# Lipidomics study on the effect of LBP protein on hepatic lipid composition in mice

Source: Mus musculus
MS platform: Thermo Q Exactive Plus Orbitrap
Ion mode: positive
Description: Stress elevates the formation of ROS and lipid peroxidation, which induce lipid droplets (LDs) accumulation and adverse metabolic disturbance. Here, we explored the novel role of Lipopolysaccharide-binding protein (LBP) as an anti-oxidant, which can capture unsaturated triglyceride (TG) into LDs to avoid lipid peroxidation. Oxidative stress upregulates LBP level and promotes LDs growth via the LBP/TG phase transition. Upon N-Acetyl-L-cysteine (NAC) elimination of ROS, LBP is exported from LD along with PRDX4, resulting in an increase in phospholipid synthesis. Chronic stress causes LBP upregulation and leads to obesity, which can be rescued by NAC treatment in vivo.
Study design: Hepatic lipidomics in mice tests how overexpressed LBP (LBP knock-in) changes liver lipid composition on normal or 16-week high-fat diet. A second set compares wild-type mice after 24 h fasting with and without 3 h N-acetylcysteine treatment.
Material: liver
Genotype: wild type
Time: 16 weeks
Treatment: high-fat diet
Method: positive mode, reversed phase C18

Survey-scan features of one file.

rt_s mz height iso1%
92 321.2608 1.2e5 -
92 368.3158 1.1e5 -
92 383.3648 1.0e5 -
92 491.2791 1.0e5 -
93 296.2597 1.4e6 18
93 317.1163 1.1e6 19
93 318.2417 6.2e5 21
93 278.2490 3.9e5 -
93 506.2669 3.1e5 -
93 490.2932 1.8e5 -
93 465.2635 1.8e5 -
93 658.3132 1.8e5 -
93 576.4128 1.7e5 -
93 674.2863 1.6e5 -
93 340.2956 1.4e5 -
93 623.3162 1.3e5 -
93 516.3920 1.2e5 -
93 572.3002 1.0e5 -
95 468.3109 8.6e5 32
95 301.1422 7.5e5 17
95 444.3337 5.3e5 32
95 488.3607 4.1e5 39
95 324.2182 3.5e5 -
96 280.1636 4.5e5 -
96 760.5891 4.0e5 -
96 205.0869 3.3e5 -
96 564.2507 3.0e5 47
96 876.8043 2.3e5 69
96 650.2866 2.2e5 -
96 1133.6600 2.2e5 56
96 874.7893 1.9e5 -
96 421.2367 1.8e5 -
96 363.2913 1.3e5 -
96 853.8089 1.0e5 -
96 283.2643 9.8e4 -
98 548.2769 6.0e5 33
98 400.3073 4.5e5 25
98 634.3128 3.1e5 38
98 628.2950 3.0e5 40
98 385.2753 2.2e5 -
98 472.3656 2.1e5 -
98 358.9814 1.8e5 -
98 652.2953 1.6e5 -
98 291.6483 1.4e5 -
98 759.2260 1.1e5 -
98 583.3294 1.0e5 -
99 532.2824 1.5e6 30
99 308.0923 2.2e5 -
99 280.2364 2.1e5 -
99 301.5428 2.1e5 -
99 570.2598 2.0e5 -
99 1125.6320 1.6e5 -
99 1101.6331 1.5e5 67
99 383.2803 1.4e5 -
99 405.2631 1.4e5 -
99 428.3387 1.4e5 -
99 217.1961 1.3e5 -
99 603.3914 1.3e5 -
99 360.9793 1.1e5 -
100 516.3088 1.1e6 28
100 1085.6592 4.6e5 61
100 540.2512 3.6e5 54
100 1109.6590 3.2e5 65
100 356.2806 2.4e5 -
100 554.2905 1.7e5 -
100 392.3152 1.4e5 -
100 390.3230 1.3e5 -
100 309.2437 1.0e5 -
100 1045.6289 1.0e5 -
101 524.2772 1.3e6 27
101 316.3223 7.8e5 20
101 448.3441 6.4e5 22
101 452.2789 4.1e5 23
101 626.2858 1.9e5 -
101 579.3909 1.3e5 -
101 299.2229 1.2e5 -
103 555.2950 4.4e5 25
103 546.2592 3.5e5 27
103 610.3126 3.0e5 28
103 424.3436 2.8e5 27
103 1061.6579 1.9e5 84
103 270.2157 1.1e5 -
103 904.8359 1.1e5 -
103 595.2884 1.0e5 -
104 573.3058 3.7e5 31
104 604.2955 2.7e5 40
104 562.2332 1.4e5 -
104 824.7736 1.3e5 -
104 264.2415 1.1e5 -
104 308.2959 1.1e5 -
107 478.2950 2.2e6 27
107 320.2572 1.1e6 19
107 280.2646 1.1e6 21
107 298.2752 9.1e5 21
107 343.3331 5.7e5 24
107 339.2908 4.5e5 -
107 608.3156 3.0e5 -
107 520.2827 2.4e5 -
107 530.2904 2.3e5 -
107 342.3118 2.3e5 -
107 498.2851 2.2e5 28
107 511.3056 2.0e5 31
107 385.3802 1.2e5 -
107 348.2889 1.2e5 -
107 394.3308 1.1e5 -
107 621.3054 9.8e4 -
108 570.3582 1.5e6 40
108 584.3147 1.0e6 28
108 482.3262 7.9e5 27
108 485.2895 3.5e5 -
108 592.3407 2.9e5 48
108 337.2346 2.4e5 -
108 581.3111 1.9e5 -
108 467.2790 1.8e5 -
108 599.3223 1.8e5 -
109 324.2908 1.2e5 -
112 508.3425 3.9e5 26
112 322.2732 1.4e5 -
114 282.2803 5.3e5 17
114 300.2909 4.3e5 18
114 318.3169 9.9e4 -
115 528.3114 3.3e5 -
115 504.3109 2.8e5 32
116 374.3644 2.5e5 24
116 364.1232 2.4e5 -
119 330.3379 6.6e5 24
119 260.2385 1.9e5 -
120 375.3231 2.6e5 -
120 610.3754 2.1e5 -
120 368.2213 1.4e5 -
120 352.2473 1.2e5 -
120 374.3038 1.0e5 -
122 596.2676 2.4e5 -
122 215.1288 1.3e5 -
122 220.9357 1.0e5 -
123 580.3633 4.6e5 -
123 572.3734 3.6e5 40
123 400.3434 3.0e5 37
123 302.3064 2.2e5 -
123 1041.6825 2.2e5 -
123 564.3170 2.0e5 -
123 540.3067 2.0e5 -
123 400.3800 1.7e5 -
123 663.2456 1.1e5 -
123 249.2224 1.0e5 -
124 991.6767 2.3e6 56
124 580.2950 1.4e6 32
124 515.3156 8.9e5 62
124 1029.6323 6.7e5 78
124 478.3312 5.1e5 -
124 555.3911 5.0e5 36
124 765.9914 3.6e5 108
124 301.5454 3.5e5 -
124 309.2072 3.2e5 -
124 616.2916 3.0e5 -
124 638.2746 2.6e5 -
124 526.8074 2.5e5 -
124 1081.6480 2.5e5 67
124 716.2709 2.3e5 -
124 538.3103 2.3e5 -
124 778.9987 2.0e5 -
124 762.9830 1.9e5 -
124 659.2525 1.6e5 -
124 860.4426 1.5e5 -
124 540.3790 1.5e5 -
124 604.2602 1.4e5 -
124 556.4445 1.3e5 -
126 586.3122 1.4e6 24
126 496.1401 4.4e5 -
126 278.2488 4.0e5 -
126 599.4419 3.7e5 -
126 602.2813 3.6e5 -
126 654.2995 3.4e5 -
126 634.2929 2.0e5 -
126 530.3265 1.9e5 -
126 227.2020 1.7e5 -
126 512.4175 1.7e5 -
126 207.1389 1.5e5 -
126 285.2435 1.3e5 -
127 496.3761 1.5e6 -
127 426.3596 5.1e5 34
127 1017.6932 4.7e5 56
127 356.3536 3.5e5 -
127 496.2744 3.2e5 -
127 496.4209 3.0e5 -
127 518.3695 2.8e5 -
127 228.2331 1.8e5 -
127 329.2337 1.7e5 -
127 275.2019 1.6e5 -
127 307.1915 1.5e5 -
127 468.3919 1.5e5 -
127 576.2823 1.5e5 -
128 1039.6754 1.2e6 60
128 594.3795 6.3e5 32
128 971.6104 3.4e5 -
128 949.6287 3.1e5 72
128 648.2834 2.5e5 -
128 227.1289 2.5e5 -
128 595.2599 2.1e5 -
128 618.2501 1.8e5 -
128 539.1668 1.2e5 -
128 288.2541 1.1e5 -
128 362.2916 1.1e5 -
130 560.3138 2.1e6 34
130 612.3273 2.8e5 -
130 528.3235 2.2e5 -
130 301.5405 1.5e5 -
130 307.0450 1.5e5 -
130 231.1239 1.4e5 -
130 424.3647 1.0e5 -
131 476.2768 1.4e6 24
131 498.2586 3.3e5 -
131 436.2834 2.5e5 -
131 538.2475 1.7e5 -
131 326.3065 1.7e5 -
131 325.2387 9.7e4 -
133 242.2851 4.8e5 -
133 620.3952 1.6e5 -
133 399.3961 1.5e5 -
133 560.2299 1.5e5 -
133 492.2505 1.1e5 -
133 581.4067 1.0e5 -
134 336.3272 5.2e5 23
134 308.2959 1.3e5 -
134 634.4107 1.3e5 -
135 376.3201 4.9e5 31
135 348.2887 1.7e5 -
135 368.3537 1.4e5 -
135 253.2537 1.3e5 -
135 366.1104 1.0e5 -
137 352.3223 9.8e5 23
137 341.3064 9.6e5 22
137 524.2750 3.0e5 29
137 390.2780 2.2e5 -
137 618.3639 1.6e5 -
137 570.4603 1.4e5 -
137 586.2456 1.3e5 -
137 453.4435 1.1e5 -
138 623.3202 1.3e6 34
138 502.2929 1.2e6 27
138 374.3044 7.3e5 25
138 548.3733 5.7e5 27
138 254.2490 4.5e5 17
138 639.2873 2.5e5 48
138 646.3948 2.4e5 36
138 396.3602 1.8e5 28
138 397.3806 1.6e5 -
138 565.3156 1.4e5 -
138 411.3709 1.0e5 -
138 540.3680 9.7e4 -
139 707.2738 1.4e5 -
139 564.2638 1.1e5 -
141 645.3022 4.6e5 29
142 666.4376 3.1e5 40
142 526.4336 1.5e5 -
145 510.3582 2.0e6 27
145 526.3165 8.1e5 26
145 482.3630 4.5e5 34
145 532.3399 2.2e5 28
145 695.3963 1.2e5 -
145 548.2967 1.2e5 -
146 636.4270 1.1e5 38
150 438.3002 1.5e5 26
152 508.3791 3.5e5 26
152 760.5880 2.5e5 -
153 302.2469 3.9e5 21
154 245.2277 3.1e5 20
154 559.5229 2.2e5 39
154 364.2176 2.1e5 22
156 263.2383 1.3e6 19
156 468.3112 3.0e5 25
156 534.4547 1.2e5 37
159 650.4434 1.1e6 36
159 409.3813 1.1e5 -
163 383.2236 1.0e5 -
164 364.1232 3.0e5 -
167 358.3696 3.4e5 25
167 491.3630 1.5e5 38
168 435.3967 6.5e5 32
168 498.4653 1.1e5 -
170 475.3896 5.5e5 35
170 428.3757 1.8e5 25
170 638.4065 1.3e5 -
171 676.4584 1.2e5 -
171 332.9494 1.1e5 -
173 897.7345 2.1e5 -
173 524.4466 1.4e5 -
173 895.7186 1.4e5 -
173 875.7926 1.3e5 -
173 882.7640 1.1e5 -
173 902.8208 1.0e5 81
174 562.3295 2.3e6 29
174 1069.7226 5.4e5 58
174 744.3014 2.7e5 33
174 630.3101 2.3e5 -
174 583.4216 1.8e5 -
174 608.3947 1.4e5 -
174 321.3277 1.3e5 -
174 524.1477 1.2e5 -
175 608.3270 8.0e5 34
175 682.3306 2.4e5 32
175 644.3238 2.3e5 45
175 398.3760 2.2e5 -
175 1047.7393 2.2e5 50
175 411.3965 2.1e5 -
175 269.2273 2.0e5 -
175 676.3154 1.9e5 44
175 524.5877 1.8e5 -
175 604.3149 1.2e5 -
175 662.3264 1.1e5 -
175 554.3382 1.0e5 -
175 688.2882 9.8e4 -
177 614.3444 8.2e5 35
177 543.3464 2.7e5 59
177 301.5453 1.6e5 -
177 506.3634 1.6e5 -
177 646.2823 1.4e5 -
177 623.2927 1.3e5 -
177 241.1446 1.1e5 -
177 592.3493 1.1e5 -
177 241.2173 1.1e5 -
177 687.2842 1.1e5 -
177 660.2881 1.1e5 -
177 393.2985 1.1e5 -
178 624.2994 2.0e5 -
178 666.3063 1.9e5 -
178 381.2438 9.7e4 -
180 354.3380 1.5e6 24
180 376.3201 1.5e6 23
180 336.3274 9.6e5 28
180 399.3962 6.6e5 27
180 511.5220 4.9e5 44
180 622.4112 3.2e5 45
180 441.4430 1.5e5 -
180 371.1027 1.3e5 -
180 212.2019 1.2e5 -
180 297.2913 1.1e5 -
180 540.4492 1.1e5 -
180 319.3009 1.1e5 -
180 228.2697 1.0e5 -
181 550.3892 8.1e5 30
181 554.1783 2.5e5 50
181 260.2384 1.8e5 -
181 278.2471 1.6e5 -
182 1005.6925 9.9e4 -
184 482.3592 1.8e5 -
184 589.2646 1.2e5 -
184 986.6317 9.7e4 -
185 537.5379 7.6e5 29
185 464.3159 3.3e5 -
185 583.4471 1.4e5 -
185 879.7445 1.2e5 61
185 542.2645 1.1e5 -
186 526.2907 1.2e6 27
186 963.6458 4.4e5 44
186 566.2793 4.1e5 32
186 604.2341 1.3e5 -
186 624.2596 1.2e5 -
186 603.2270 1.1e5 -
186 667.4826 1.1e5 46
186 370.3694 9.8e4 -
188 588.2616 4.7e5 -
188 594.2788 2.5e5 -
188 985.6281 2.0e5 -
188 656.2492 1.8e5 29
188 520.2828 1.5e5 -
188 1001.5940 9.8e4 -
189 265.2538 1.7e6 21
189 304.2623 1.5e6 -
189 270.3167 9.9e5 21
189 247.2432 5.0e5 18
189 502.2088 1.8e5 25
189 585.5358 1.8e5 -
189 300.2628 1.3e5 -
189 647.5072 1.2e5 43
189 226.2175 1.0e5 -
189 581.2437 1.0e5 -
190 366.2331 8.3e5 19
190 441.2555 1.4e5 -
190 877.8086 1.3e5 -
190 465.3192 1.1e5 -
192 434.2209 3.0e5 28
192 382.2054 2.1e5 27
192 407.2601 2.1e5 -
192 282.3093 1.0e5 -
193 508.3424 2.5e5 35
193 327.3385 1.0e5 -
195 586.5414 1.0e5 -
196 305.2658 2.5e5 -
199 418.2186 1.3e5 -
200 431.3863 1.1e6 26
200 228.1970 9.4e5 14
200 411.1838 3.0e5 24
200 424.2844 1.9e5 30
200 479.1716 1.7e5 -
200 209.1546 1.5e5 -
200 430.3665 1.2e5 -
200 226.1812 1.1e5 -
201 408.3103 9.9e5 26
201 284.2957 7.8e5 23
